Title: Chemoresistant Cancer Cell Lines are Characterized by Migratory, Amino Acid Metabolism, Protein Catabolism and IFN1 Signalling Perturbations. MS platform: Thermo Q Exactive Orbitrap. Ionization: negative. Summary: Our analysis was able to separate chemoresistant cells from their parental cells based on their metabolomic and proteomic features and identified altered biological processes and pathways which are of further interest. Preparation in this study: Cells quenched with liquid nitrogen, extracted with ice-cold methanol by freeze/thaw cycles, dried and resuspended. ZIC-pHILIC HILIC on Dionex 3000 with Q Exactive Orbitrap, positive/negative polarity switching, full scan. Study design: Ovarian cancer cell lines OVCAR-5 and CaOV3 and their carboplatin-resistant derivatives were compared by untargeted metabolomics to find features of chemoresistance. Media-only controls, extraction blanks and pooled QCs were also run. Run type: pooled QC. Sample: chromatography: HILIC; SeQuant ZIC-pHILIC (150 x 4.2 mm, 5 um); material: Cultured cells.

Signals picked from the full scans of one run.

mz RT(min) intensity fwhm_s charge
115.0397 7.11 1.2e8 4 1
192.0662 7.11 7.6e7 4 1
371.0585 7.11 6.9e7 5 1
176.0205 7.11 1.7e7 5 2
217.1441 7.11 1.3e7 4 -
241.1190 7.11 5.3e6 5 -
150.9889 7.11 4.9e6 4 -
131.0711 7.11 4.8e6 5 -
724.1303 7.11 4.6e6 4 1
262.5784 7.11 3.9e6 4 2
178.0506 7.13 1.1e8 4 1
121.0292 7.13 5.5e7 4 1
190.0539 7.13 5.3e7 4 1
226.5516 7.13 3.5e7 5 2
176.0382 7.13 3.4e7 4 1
117.0554 7.13 3.4e7 4 1
121.0404 7.13 2.8e7 4 1
134.0469 7.13 2.6e7 4 1
101.0605 7.13 1.9e7 4 1
172.0611 7.13 1.7e7 4 1
296.0817 7.13 1.2e7 4 1
513.1534 7.13 1.0e7 4 -
188.0923 7.13 8.7e6 4 -
376.1328 7.13 8.2e6 4 -
149.0274 7.13 6.2e6 4 -
158.0819 7.13 5.7e6 4 -
275.1033 7.13 5.1e6 4 -
203.8684 7.13 5.1e6 5 -
205.8664 7.13 4.9e6 5 -
211.0575 7.13 4.9e6 4 -
423.1221 7.13 4.3e6 4 -
128.0172 7.13 4.2e6 4 -
220.0643 7.13 3.9e6 3 -
209.0450 7.13 3.7e6 4 -
214.8321 7.14 1.1e7 23 -
454.1103 7.14 1.0e7 5 1
182.0125 7.14 9.9e6 11 -
212.8342 7.14 9.6e6 24 -
146.0278 7.14 6.7e6 5 -
114.9358 7.14 5.5e6 5 -
165.0777 7.14 4.4e6 5 -
303.7647 7.16 5.4e6 21 -
216.8299 7.16 4.5e6 25 -
194.8681 7.28 6.9e6 22 -
204.9808 7.29 2.4e7 15 1
196.8664 7.31 6.0e6 22 1
657.3160 7.31 5.6e6 16 1
474.6273 7.43 5.2e6 55 1
472.6293 7.43 4.8e6 74 -
385.6948 7.51 1.4e7 129 -
383.6968 7.57 1.7e7 129 -
387.6928 7.57 6.5e6 125 -
168.0662 7.75 2.4e7 14 1
292.1397 7.87 3.9e6 16 1
381.6989 7.89 8.5e6 134 -
514.3238 7.89 5.1e6 68 -
185.8678 8.14 1.2e7 151 -
204.0661 8.14 4.8e6 14 1
111.0197 8.34 5.6e6 10 1
179.0346 8.39 4.6e6 16 -
187.8661 8.43 1.1e7 150 -
178.0505 8.45 1.3e7 15 1
203.8339 8.49 6.5e7 221 -
294.7643 8.49 5.7e7 165 -
292.7665 8.49 3.4e7 166 -
296.7622 8.49 3.4e7 166 -
207.8296 8.49 3.1e7 173 -
298.7601 8.49 9.8e6 166 -
209.8273 8.49 4.3e6 169 -
437.2129 8.57 7.0e6 11 1
218.1028 8.60 6.8e7 15 1
132.0121 8.60 4.0e6 15 1
276.7985 8.63 4.2e6 149 -
570.2112 8.66 4.5e6 12 1
307.1114 8.69 1.0e8 15 1
228.1263 8.69 4.8e7 15 -
229.1334 8.69 1.0e7 15 1
703.2095 8.69 7.4e6 11 1
351.1011 8.70 3.3e7 15 1
87.0085 8.70 1.5e7 12 1
205.8318 8.99 7.8e7 221 -
130.0506 9.05 5.8e6 17 1
116.8992 9.14 6.7e6 89 -
112.0513 9.33 6.1e6 10 1
166.0175 9.34 6.8e6 14 1
191.9835 9.34 3.8e6 13 1
181.0502 9.46 1.8e7 15 1
514.3237 9.55 5.4e6 58 1
111.0197 9.61 5.2e6 13 -
371.2177 9.64 4.4e6 39 -
481.1597 9.66 1.1e7 12 1
160.0611 9.66 7.5e6 17 1
90.0275 9.66 7.1e6 9 -
258.9905 9.66 4.8e6 12 1
164.0713 9.69 1.4e8 15 1
372.1038 9.69 5.5e6 11 1
90.0274 9.75 1.1e7 5 -
90.0274 9.82 1.3e7 6 -
232.7633 9.93 5.1e6 56 -
91.0291 10.02 4.6e6 6 -
90.0274 10.04 2.4e7 13 -
90.0274 10.10 2.7e7 4 -
89.0195 10.10 5.7e6 13 -
89.0352 10.10 4.3e6 5 -
234.7609 10.11 4.2e6 61 -
331.9079 10.13 6.9e6 20 -
89.0141 10.13 6.4e6 8 -
187.0414 10.14 1.4e8 23 1
186.0451 10.14 3.8e7 23 -
89.0316 10.14 4.9e6 14 -
277.8527 10.16 6.4e6 34 -
89.0241 10.17 8.9e8 24 1
275.8549 10.17 6.5e6 33 -
535.2887 10.17 4.7e6 14 1
329.9097 10.19 7.6e6 21 -
420.8401 10.19 3.6e6 22 -
179.0557 10.20 2.9e7 14 1
177.9566 10.20 5.6e6 31 -
217.0823 10.20 3.8e6 11 -
91.0283 10.22 7.5e6 14 -
89.0299 10.22 5.4e6 22 -
189.0571 10.23 8.9e6 9 -
89.0159 10.25 4.5e6 9 -
225.0062 10.28 4.7e6 10 -
218.0665 10.28 4.0e6 23 -
130.0869 10.29 1.8e8 13 1
227.7931 10.31 5.3e6 31 -
137.1040 10.31 4.1e6 14 -
229.9284 10.35 4.3e6 24 -
227.9310 10.38 2.0e7 29 -
318.9988 10.38 1.3e7 19 1
128.0155 10.38 5.8e6 4 -
257.0773 10.41 6.9e7 19 1
403.7981 10.41 4.5e6 19 -
128.0350 10.43 1.8e9 23 1
225.9333 10.43 2.8e7 30 -
316.8635 10.43 1.8e7 24 1
314.8658 10.43 1.5e7 24 -
405.7959 10.43 6.1e6 23 1
366.1330 10.46 1.9e7 24 1
128.0271 10.46 1.2e7 23 -
128.0161 10.46 5.1e6 10 -
128.0426 10.49 9.5e6 24 -
128.0545 10.49 5.0e6 5 -
129.0324 10.50 5.9e6 24 -
407.7941 10.50 3.7e6 23 -
128.0160 10.60 5.5e6 5 -
238.0945 10.61 4.5e7 27 1
299.0911 10.61 2.2e7 27 1
475.1888 10.64 5.6e7 24 1
713.2872 10.64 6.5e6 17 -
237.0907 10.66 4.9e8 28 -
239.0861 10.67 2.1e7 29 1
130.0870 10.79 2.0e8 14 1
225.0062 10.79 3.8e6 11 -
223.7977 10.82 3.4e7 92 -
221.8000 10.82 2.3e7 92 -
225.7953 10.82 2.0e7 65 -
146.0455 10.90 5.9e7 26 1
114.9014 10.90 1.0e7 23 -
243.9437 10.90 6.0e6 24 -
232.7633 10.93 7.3e6 14 -
234.7610 10.93 5.3e6 14 -
230.7657 10.94 4.2e6 15 -
148.0434 11.11 4.0e7 12 1
383.6968 11.11 1.1e7 48 -
385.6948 11.11 9.6e6 44 1
381.6988 11.11 5.7e6 44 -
245.9415 11.11 4.8e6 25 -
166.0538 11.17 5.0e6 129 -
189.0400 11.27 4.8e6 17 1
203.0822 11.34 3.6e7 18 1
145.0710 11.44 4.2e6 5 -
161.8840 11.61 6.2e6 19 -
124.9909 11.61 4.3e6 15 -
269.9674 11.62 4.0e6 21 -
186.9054 11.64 4.8e6 14 -
159.8863 11.67 8.6e6 20 -
145.0695 11.68 1.3e7 15 -
145.0346 11.68 9.2e6 30 -
145.0263 11.68 7.0e6 12 -
121.0503 11.70 4.1e6 13 -
151.0255 11.70 3.9e6 14 -
259.7822 11.71 4.3e6 19 -
101.0604 11.85 2.0e7 21 1
145.0502 11.86 2.1e9 30 1
514.3235 11.86 6.5e6 64 -
422.8114 11.86 4.9e6 29 -
353.0294 11.86 3.9e6 11 -
333.8788 11.88 9.4e6 29 -
335.8765 11.88 4.1e6 29 -
145.0381 11.89 1.2e7 29 -
331.8810 11.89 8.1e6 27 1
242.9484 11.91 1.4e7 15 1
145.0595 11.93 1.5e7 26 1
145.0724 11.94 8.5e6 29 -
145.0657 11.97 1.2e7 18 -
145.0309 11.97 5.7e6 9 -
145.0281 12.02 4.9e6 10 -
225.1603 12.11 4.3e6 41 -
116.0714 12.12 1.0e8 14 1
233.0773 12.14 5.7e6 12 1
451.3276 12.14 4.3e6 32 1
232.7633 12.24 2.7e7 58 -
314.7281 12.33 9.0e6 170 -
214.8320 12.33 7.2e6 195 -
212.8341 12.33 6.2e6 177 -
310.7325 12.33 5.8e6 145 -
316.7257 12.33 3.6e6 170 -
114.0557 12.42 5.1e7 12 1
145.0346 12.59 5.9e6 14 -
242.9484 12.61 1.5e7 14 1
145.0502 12.65 1.6e9 13 1
101.0604 12.65 1.5e7 12 1
333.8788 12.65 5.9e6 10 1
331.8810 12.65 4.6e6 11 -
145.0705 12.68 7.6e6 5 -
135.0296 12.79 1.9e7 13 1
180.0662 12.86 1.3e8 15 1
202.0482 12.86 9.9e6 17 1
383.1215 12.86 8.8e6 11 1
312.7303 12.88 1.1e7 177 -
151.0608 12.88 6.7e6 12 1
100.9853 12.97 4.5e6 15 -
100.9853 13.04 6.4e6 4 -
245.0426 13.12 8.0e6 13 1
214.7975 13.14 3.9e6 31 -
230.7657 13.15 1.5e7 38 -
236.7584 13.15 7.6e6 38 -
114.9014 13.17 1.5e7 105 -
116.8992 13.17 1.2e7 101 -
234.7609 13.18 2.0e7 37 -
100.9853 13.23 1.1e7 11 -
664.1158 13.29 4.0e6 15 1
164.0383 13.33 5.5e6 14 -
232.9278 13.38 3.7e6 13 -
135.0295 13.39 7.3e7 14 1
315.0926 13.45 8.6e6 14 1
179.0557 13.56 1.5e7 20 1
153.0165 13.56 7.0e6 18 1
100.9853 13.64 2.1e7 25 -
308.0980 13.67 2.3e7 14 1
330.0798 13.68 6.5e6 14 1
100.9853 13.70 2.3e7 4 -
662.1002 13.70 1.6e7 16 1
684.0819 13.70 6.2e6 15 1
100.9853 13.76 2.6e7 4 -
192.9878 13.80 5.1e6 13 1
402.0770 13.80 5.0e6 13 1
318.0951 13.82 3.3e7 14 1
340.0769 13.82 4.4e6 13 1
424.0591 13.82 4.4e6 14 1
171.0060 13.83 9.1e6 14 -
256.0949 13.83 3.9e6 13 1
100.9853 13.85 2.8e7 5 -
181.0713 13.88 3.5e7 15 1
165.0400 13.88 6.8e6 11 1
203.0533 13.88 5.0e6 16 1
234.7609 13.94 6.3e6 15 -
232.7633 13.95 7.9e6 15 -
230.7657 13.97 4.2e6 15 -
100.9853 14.05 3.9e7 12 -
347.8849 14.17 1.7e7 21 1
440.8859 14.17 5.1e6 29 -
122.9673 14.18 3.0e7 42 -
144.9751 14.18 3.0e7 43 1
268.9238 14.18 7.6e6 32 -
100.9853 14.20 4.3e7 29 -
166.9570 14.20 2.9e7 43 1
184.9675 14.20 2.8e7 42 -
272.9211 14.20 1.2e7 34 1
367.8806 14.20 1.1e7 20 1
546.8206 14.20 3.9e6 27 -
294.9028 14.23 5.3e7 31 1
400.8667 14.23 4.4e7 26 1
206.9494 14.23 2.3e7 37 -
228.9312 14.24 8.1e7 34 -
506.8306 14.24 1.2e7 25 1
440.8591 14.24 1.1e7 25 -
612.7948 14.24 9.7e6 23 1
130.0507 14.24 9.2e6 22 1
140.9778 14.24 8.4e6 40 -
378.8849 14.24 7.9e6 27 1
484.8490 14.24 7.7e6 27 -
824.7230 14.24 5.2e6 20 1
334.8953 14.26 4.0e7 30 1
312.9135 14.26 1.5e7 30 1
188.9389 14.27 7.2e7 38 -
162.9597 14.27 4.9e7 36 1
356.9031 14.27 6.7e6 29 1
195.0505 14.27 4.3e6 12 1
123.9017 14.30 2.0e7 19 1
89.0241 14.36 1.8e7 19 -
258.0079 14.36 8.7e6 11 1
152.0438 14.36 8.3e6 12 1
192.0362 14.36 7.5e6 11 1
298.0005 14.36 4.7e6 11 -
130.0618 14.38 1.1e7 13 1
138.8598 14.38 6.0e6 17 -
134.8651 14.39 1.3e8 18 -
132.8676 14.39 1.1e8 18 -
136.8625 14.39 4.8e7 17 -
119.0347 14.39 5.3e6 21 -
188.0560 14.41 1.2e7 13 1
101.0241 14.42 4.2e6 19 -
179.0557 14.44 2.9e7 20 1
359.1188 14.44 5.3e6 13 1
153.0166 14.44 4.7e6 17 1
112.9854 14.44 4.1e6 16 -
141.0166 14.45 1.1e7 17 -
201.0377 14.45 6.5e6 15 -
113.0242 14.45 5.7e6 18 -
92.9277 14.47 6.3e6 5 -
161.0453 14.50 9.3e6 19 1
154.0619 14.50 5.4e6 17 1
118.0507 14.54 3.9e7 13 1
298.1138 14.56 9.3e6 12 1
176.0092 14.56 4.5e6 14 -
328.0578 14.59 2.4e7 15 1
350.0398 14.59 8.4e6 13 1
372.0219 14.59 4.7e6 12 1
306.0760 14.60 9.3e7 15 1
487.3045 14.60 3.8e6 26 -
170.8329 14.62 1.8e7 19 1
168.8359 14.62 1.1e7 19 -
152.5344 14.62 6.9e6 13 2
92.9277 14.64 1.8e7 9 -
94.9248 14.64 1.3e7 9 -
386.0163 14.64 8.3e6 15 1
364.0346 14.64 5.1e6 15 -
174.8280 14.65 5.6e6 19 -
88.0402 14.67 5.8e6 12 -
443.9747 14.67 3.8e6 16 1
286.8900 14.68 9.0e6 30 -
218.0336 14.68 6.4e6 34 -
244.0587 14.68 4.6e6 15 -
123.9018 14.70 1.5e7 37 -
125.8996 14.70 1.0e7 33 -
352.8615 14.70 5.9e6 28 -
94.9248 14.76 2.4e7 7 -
92.9277 14.77 3.6e7 8 -
96.9695 14.88 5.7e7 66 -
92.9277 14.89 4.6e7 14 -
94.9248 14.94 3.4e7 14 -
215.0324 14.98 1.9e8 40 1
260.9787 14.98 4.9e6 13 -
174.0404 15.00 2.0e8 12 1
98.9666 15.00 2.3e7 66 -
225.0020 15.00 3.7e6 12 -
145.0616 15.01 5.9e7 13 1
203.0202 15.01 1.4e7 13 1
167.0434 15.01 6.2e6 14 -
130.0507 15.01 5.7e6 12 -
225.9860 15.06 1.3e7 12 -
285.9416 15.06 4.6e6 13 -
208.0199 15.06 4.2e6 13 -
146.0456 15.08 1.3e8 12 1
94.9248 15.08 3.3e7 5 -
204.0041 15.08 2.5e7 12 1
168.0275 15.08 1.7e7 12 1
283.9446 15.08 7.1e6 12 -
128.0351 15.08 6.4e6 14 -
341.9029 15.08 4.6e6 11 -
343.8999 15.08 4.1e6 12 -
131.0347 15.09 9.2e6 12 1
227.9830 15.09 4.5e6 12 -
89.0242 15.11 2.4e7 14 -
160.0612 15.18 6.7e6 11 1
92.9277 15.23 5.5e7 14 -
238.8844 15.24 1.7e7 22 -
286.8900 15.24 9.7e6 16 -
352.8615 15.24 6.2e6 15 -
334.8956 15.24 5.2e6 15 -
246.8975 15.26 1.7e7 18 -
294.9030 15.26 7.6e6 15 -
344.8484 15.27 5.0e6 17 -
400.8668 15.27 4.4e6 14 -
180.9259 15.30 2.8e7 21 -
240.8815 15.30 1.1e7 21 -
182.9229 15.32 9.7e6 21 -
304.8560 15.32 9.3e6 19 -
362.8146 15.32 5.4e6 16 1
306.8530 15.33 6.6e6 18 -
248.8944 15.33 5.6e6 18 -
410.8200 15.33 4.3e6 16 -
92.9277 15.35 6.2e7 7 -
94.9248 15.35 4.5e7 16 -
132.0300 15.35 1.1e7 8 -
260.8444 15.35 8.0e6 28 -
314.8090 15.35 6.7e6 34 -
422.7699 15.35 5.6e6 16 1
480.7283 15.35 4.1e6 17 1
420.7733 15.35 3.8e6 17 -
250.8343 15.39 3.7e7 51 -
252.8314 15.39 1.8e7 35 -
194.8728 15.39 7.0e6 51 -
254.8284 15.39 4.0e6 51 -
396.8425 15.41 4.4e6 36 -
234.8686 15.42 3.8e6 24 -
94.9248 15.44 6.4e7 5 -
